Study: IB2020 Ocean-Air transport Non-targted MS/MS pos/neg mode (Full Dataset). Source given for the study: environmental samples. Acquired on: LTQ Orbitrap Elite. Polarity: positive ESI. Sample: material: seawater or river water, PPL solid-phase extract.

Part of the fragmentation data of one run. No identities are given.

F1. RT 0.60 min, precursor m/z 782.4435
80.947; 25
196.864; 23
198.862; 26
254.823; 59
256.820; 100
258.817; 40
314.778; 33
316.775; 19
372.737; 31
374.733; 23

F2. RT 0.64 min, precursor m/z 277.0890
70.065; 1
185.042; 1
190.107; 1
206.101; 1
277.089; 100

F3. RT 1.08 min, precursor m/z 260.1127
152.070; 9
154.086; 4
160.096; 7
182.080; 8
200.091; 5
212.091; 4
214.107; 26
224.091; 6
242.101; 6
260.109; 100

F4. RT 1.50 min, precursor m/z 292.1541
218.083; 1
246.077; 1
246.113; 1
264.086; 1
264.125; 1
274.071; 1
274.110; 2
274.141; 2
275.104; 1
292.156; 100

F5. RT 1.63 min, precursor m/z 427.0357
241.117; 3
244.080; 4
269.112; 76
271.128; 29
283.128; 3
285.107; 6
299.122; 11
300.130; 6
409.232; 3
427.034; 100

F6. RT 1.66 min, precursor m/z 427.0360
241.117; 3
244.080; 4
269.112; 70
271.128; 27
283.128; 3
285.107; 5
299.122; 10
300.130; 6
409.231; 3
427.034; 100

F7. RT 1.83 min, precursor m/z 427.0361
241.116; 3
244.080; 4
269.112; 72
271.128; 28
283.128; 3
285.107; 5
299.123; 11
300.130; 5
409.122; 3
427.035; 100

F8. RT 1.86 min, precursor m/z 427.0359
213.086; 3
241.118; 4
244.081; 4
269.112; 72
271.128; 28
283.128; 3
285.108; 6
299.123; 11
300.131; 5
427.035; 100

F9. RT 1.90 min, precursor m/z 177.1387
131.085; 1
149.059; 1
149.095; 1
159.080; 1
177.138; 100

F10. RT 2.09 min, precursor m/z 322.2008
202.143; 1
276.085; 1
276.121; 1
304.084; 1
304.121; 2
304.158; 1
305.114; 1
322.202; 100

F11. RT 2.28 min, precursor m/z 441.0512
226.070; 4
258.095; 5
271.091; 4
283.128; 81
285.143; 39
299.123; 7
313.138; 13
314.145; 4
423.135; 3
441.050; 100

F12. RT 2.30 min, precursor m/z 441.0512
226.071; 3
253.118; 3
258.096; 5
271.091; 4
283.128; 77
285.143; 35
299.123; 7
313.138; 13
314.146; 5
441.050; 100

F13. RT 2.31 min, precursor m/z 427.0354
212.054; 3
241.117; 3
244.080; 4
257.076; 4
269.112; 73
271.128; 29
285.107; 5
299.122; 14
300.130; 6
427.034; 100

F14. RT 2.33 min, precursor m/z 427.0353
241.117; 3
244.081; 4
257.076; 3
269.112; 70
271.128; 28
283.128; 3
285.107; 6
299.123; 12
300.131; 5
427.034; 100

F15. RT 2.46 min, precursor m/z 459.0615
72.057; 13
198.961; 100
201.086; 38
229.081; 7
231.096; 8
260.099; 46
261.107; 100
275.123; 5
331.149; 11
427.034; 7

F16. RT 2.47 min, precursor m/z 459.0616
72.057; 14
198.961; 100
201.086; 39
229.081; 6
231.097; 9
260.100; 45
261.107; 97
331.149; 10
427.034; 8
459.058; 7

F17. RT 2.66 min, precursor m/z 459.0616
72.056; 14
198.961; 100
201.086; 42
229.081; 7
231.096; 9
260.099; 45
261.107; 86
331.148; 8
427.034; 9
459.056; 6

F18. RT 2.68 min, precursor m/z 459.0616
72.056; 14
198.961; 100
201.086; 42
229.081; 7
231.097; 9
260.099; 44
261.107; 88
275.123; 5
331.149; 8
427.034; 9

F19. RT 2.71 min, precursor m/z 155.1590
91.054; 16
92.060; 27
121.097; 72
155.158; 100

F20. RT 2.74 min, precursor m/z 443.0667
72.056; 7
185.091; 34
198.961; 58
244.105; 34
245.112; 100
246.116; 7
259.128; 5
315.154; 8
443.065; 9

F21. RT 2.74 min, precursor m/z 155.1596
91.054; 16
92.060; 28
121.097; 72
155.158; 100

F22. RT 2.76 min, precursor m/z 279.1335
147.091; 100
233.130; 3
261.124; 9
262.107; 4
279.135; 65

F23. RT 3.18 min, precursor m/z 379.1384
235.180; 14
315.127; 18
317.148; 16
319.136; 17
319.160; 16
333.142; 40
343.124; 26
347.123; 21
361.139; 100
361.176; 45

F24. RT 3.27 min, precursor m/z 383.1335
184.096; 22
319.124; 13
323.124; 10
337.139; 18
347.119; 14
351.035; 32
351.117; 12
365.136; 45
365.176; 20
383.138; 100

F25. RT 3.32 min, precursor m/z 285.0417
211.111; 3
225.128; 2
239.106; 5
239.142; 2
239.983; 39
241.095; 2
243.097; 2
257.118; 3
267.099; 3
285.042; 100

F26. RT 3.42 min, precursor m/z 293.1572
105.033; 4
171.120; 92
172.124; 7
275.146; 5
293.157; 100

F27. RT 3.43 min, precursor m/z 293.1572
105.033; 4
171.120; 93
172.124; 7
275.147; 5
293.157; 100

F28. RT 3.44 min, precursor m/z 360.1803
343.126; 1
360.180; 100

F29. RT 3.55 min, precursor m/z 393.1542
235.179; 5
333.144; 5
347.160; 11
349.171; 5
357.140; 5
361.138; 8
375.104; 8
375.150; 21
375.191; 9
393.158; 100

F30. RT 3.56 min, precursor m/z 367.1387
303.119; 10
307.126; 9
308.184; 10
317.120; 8
321.141; 19
331.124; 13
335.123; 19
349.136; 41
349.176; 18
367.141; 100

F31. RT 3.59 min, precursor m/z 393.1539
235.179; 14
277.234; 6
295.245; 6
333.146; 7
347.157; 9
361.137; 7
361.176; 6
375.152; 26
375.192; 9
393.158; 100

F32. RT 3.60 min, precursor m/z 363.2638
346.126; 1
363.263; 100

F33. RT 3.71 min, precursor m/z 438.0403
192.101; 14
238.107; 40
248.127; 11
252.122; 58
265.130; 17
266.138; 100
296.111; 27
310.128; 15
311.135; 69
438.040; 31

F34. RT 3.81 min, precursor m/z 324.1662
264.122; 1
278.138; 1
291.982; 2
292.115; 1
292.142; 1
306.096; 2
306.132; 3
306.169; 1
306.205; 2
324.166; 100

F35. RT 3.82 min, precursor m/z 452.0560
101.059; 6
225.098; 7
252.123; 7
266.137; 12
280.154; 100
324.142; 8
325.149; 8
406.149; 8
434.142; 9
434.180; 13

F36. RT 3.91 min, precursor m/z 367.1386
259.106; 32
277.118; 37
305.112; 59
307.129; 34
321.107; 48
321.147; 41
331.128; 34
335.120; 49
349.137; 100
349.181; 69

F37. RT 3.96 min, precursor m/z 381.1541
257.116; 19
316.117; 100
317.113; 91
321.139; 27
335.152; 33
345.133; 36
348.143; 28
349.140; 99
363.112; 23
363.148; 49

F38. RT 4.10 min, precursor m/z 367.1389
303.125; 50
307.126; 34
317.092; 42
321.140; 54
331.119; 37
331.155; 29
335.121; 48
335.160; 31
349.135; 100
349.179; 51

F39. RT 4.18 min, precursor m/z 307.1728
185.136; 100
186.139; 8
307.172; 70

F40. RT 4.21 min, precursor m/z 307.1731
185.136; 100
186.139; 8
307.173; 73

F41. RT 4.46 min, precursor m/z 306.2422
136.075; 1
179.093; 1
228.100; 1
246.110; 2
260.128; 2
274.105; 1
288.085; 1
288.124; 2
288.159; 2
306.241; 100

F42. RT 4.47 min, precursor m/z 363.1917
257.115; 1
271.129; 1
299.127; 1
303.127; 1
317.139; 2
331.124; 1
331.163; 1
345.136; 2
345.178; 2
363.191; 100

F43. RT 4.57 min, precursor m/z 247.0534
159.116; 1
173.095; 1
187.074; 1
187.111; 1
201.090; 1
201.126; 1
219.059; 1
219.098; 1
229.119; 1
247.053; 100

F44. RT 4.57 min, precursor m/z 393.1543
283.133; 7
287.128; 6
301.144; 8
329.140; 10
347.151; 12
357.134; 6
361.134; 7
375.146; 16
375.193; 9
393.153; 100

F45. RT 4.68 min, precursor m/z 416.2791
138.128; 2
164.142; 2
177.150; 3
178.159; 2
190.158; 9
274.215; 23
380.257; 6
398.162; 3
398.268; 56
416.282; 100

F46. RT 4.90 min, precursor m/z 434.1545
138.127; 38
139.131; 3
306.242; 12
307.245; 2
434.153; 100

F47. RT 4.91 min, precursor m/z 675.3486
70.065; 1
141.053; 1
176.106; 20
177.115; 2
206.118; 2
234.113; 2
290.984; 1
509.183; 1
601.346; 26
675.345; 100

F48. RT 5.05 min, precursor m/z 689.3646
190.122; 28
191.126; 3
220.133; 12
221.135; 1
248.127; 23
249.130; 3
307.164; 3
615.361; 21
616.365; 8
689.362; 100

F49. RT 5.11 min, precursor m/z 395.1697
271.132; 11
285.148; 9
289.141; 9
313.140; 9
317.139; 9
331.154; 16
349.171; 11
359.147; 14
377.156; 16
395.165; 100

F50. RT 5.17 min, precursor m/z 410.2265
354.241; 5
392.216; 100
393.219; 11
410.225; 42

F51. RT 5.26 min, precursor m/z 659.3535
176.106; 22
177.111; 2
206.116; 4
234.111; 3
585.350; 22
586.353; 6
659.351; 100

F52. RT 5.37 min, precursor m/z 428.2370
409.233; 17
410.227; 100
411.229; 14

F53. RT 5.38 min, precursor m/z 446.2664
259.968; 6
366.299; 4
386.872; 2
392.276; 3
400.282; 3
410.241; 2
410.288; 38
428.165; 2
428.283; 3
446.261; 100

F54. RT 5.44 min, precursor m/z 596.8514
100.051; 14
127.038; 41
145.048; 24
345.179; 20
346.181; 16
470.260; 21
471.266; 100
472.265; 16
499.349; 13
508.195; 11

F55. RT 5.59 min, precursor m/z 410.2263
129.027; 1
154.086; 2
164.106; 1
236.164; 1
310.174; 1
372.252; 1
410.226; 100

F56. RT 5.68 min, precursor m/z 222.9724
95.060; 2
96.068; 25
222.972; 100

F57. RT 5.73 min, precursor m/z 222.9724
95.060; 2
96.068; 23
222.972; 100

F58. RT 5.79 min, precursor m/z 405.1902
135.080; 6
299.162; 6
327.158; 6
341.173; 10
359.184; 12
361.159; 6
373.125; 6
387.133; 8
387.178; 17
405.192; 100

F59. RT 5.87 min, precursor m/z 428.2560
252.158; 1
288.135; 1
392.278; 6
393.281; 2
428.254; 100

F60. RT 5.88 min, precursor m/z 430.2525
252.159; 1
290.132; 1
392.278; 5
393.282; 3
394.284; 1
430.252; 100
